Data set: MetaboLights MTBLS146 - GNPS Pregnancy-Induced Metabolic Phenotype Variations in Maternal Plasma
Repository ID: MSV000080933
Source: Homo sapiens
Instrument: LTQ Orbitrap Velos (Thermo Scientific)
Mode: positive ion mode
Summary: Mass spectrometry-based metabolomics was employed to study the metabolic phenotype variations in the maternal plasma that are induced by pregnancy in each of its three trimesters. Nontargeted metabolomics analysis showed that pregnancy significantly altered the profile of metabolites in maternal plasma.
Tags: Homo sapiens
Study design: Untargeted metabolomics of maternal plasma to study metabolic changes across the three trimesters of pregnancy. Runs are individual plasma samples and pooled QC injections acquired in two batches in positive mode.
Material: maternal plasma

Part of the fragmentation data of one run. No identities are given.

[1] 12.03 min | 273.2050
# +++, over 30%
143.094	161.041
# ++, 10 to 30%
241.156
# +, up to 10%
111.151	129.054	162.109	213.195	215.183	227.237	228.097	229.246	230.187	243.184	255.205

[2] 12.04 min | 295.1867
# +++, over 30%
183.052	232.916
# ++, 10 to 30%
250.920	277.241
# +, up to 10%
163.212	219.059	223.179	233.913	237.232	264.288	265.074	266.215	267.235	280.299

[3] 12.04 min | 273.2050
# +++, over 30%
143.081	161.110
# ++, 10 to 30%
241.148
# +, up to 10%
111.136	129.091	182.166	215.262	216.231	229.107	230.169	245.263	255.277

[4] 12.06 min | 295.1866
# +++, over 30%
183.099	232.928	277.249
# ++, 10 to 30%
250.959	263.298
# +, up to 10%
197.135	203.013	225.251	234.076	252.171	264.315	265.097	267.309	280.212

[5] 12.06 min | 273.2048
# +++, over 30%
143.063	161.096
# ++, 10 to 30%
241.196
# +, up to 10%
111.059	129.170	216.169	227.284	228.282	229.067	231.192	243.138	255.171

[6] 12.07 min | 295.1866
# +++, over 30%
183.035	232.890	277.302
# ++, 10 to 30%
263.262
# +, up to 10%
221.107	233.933	240.223	249.131	251.156	262.131	265.128	267.261	279.312	280.306

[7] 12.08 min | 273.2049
# +++, over 30%
143.067	161.036
# ++, 10 to 30%
241.104
# +, up to 10%
111.058	129.033	227.260	228.165	229.146	230.268	231.167	243.170	245.151	255.304

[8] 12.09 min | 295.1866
# +++, over 30%
183.063	232.904
# ++, 10 to 30%
251.205	263.279	277.305
# +, up to 10%
223.026	233.906	235.078	237.279	238.248	259.270	265.175	267.264	280.272

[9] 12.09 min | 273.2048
# +++, over 30%
143.076	161.070
# ++, 10 to 30%
241.230
# +, up to 10%
129.056	215.176	217.149	227.156	228.160	229.112	230.190	242.289	243.169	245.177	255.314

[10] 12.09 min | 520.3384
# +++, over 30%
502.495	503.198
# +, up to 10%
185.187	258.285	443.441

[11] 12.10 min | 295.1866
# +++, over 30%
183.026	232.906
# ++, 10 to 30%
263.290	265.080	277.242
# +, up to 10%
221.233	233.865	238.262	250.211	251.083	254.110	264.225	266.198	286.778

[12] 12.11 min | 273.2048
# +++, over 30%
143.068	161.103
# ++, 10 to 30%
241.217
# +, up to 10%
111.152	129.102	217.242	228.196	229.198	230.277	231.224	243.242	245.106	255.244	263.785
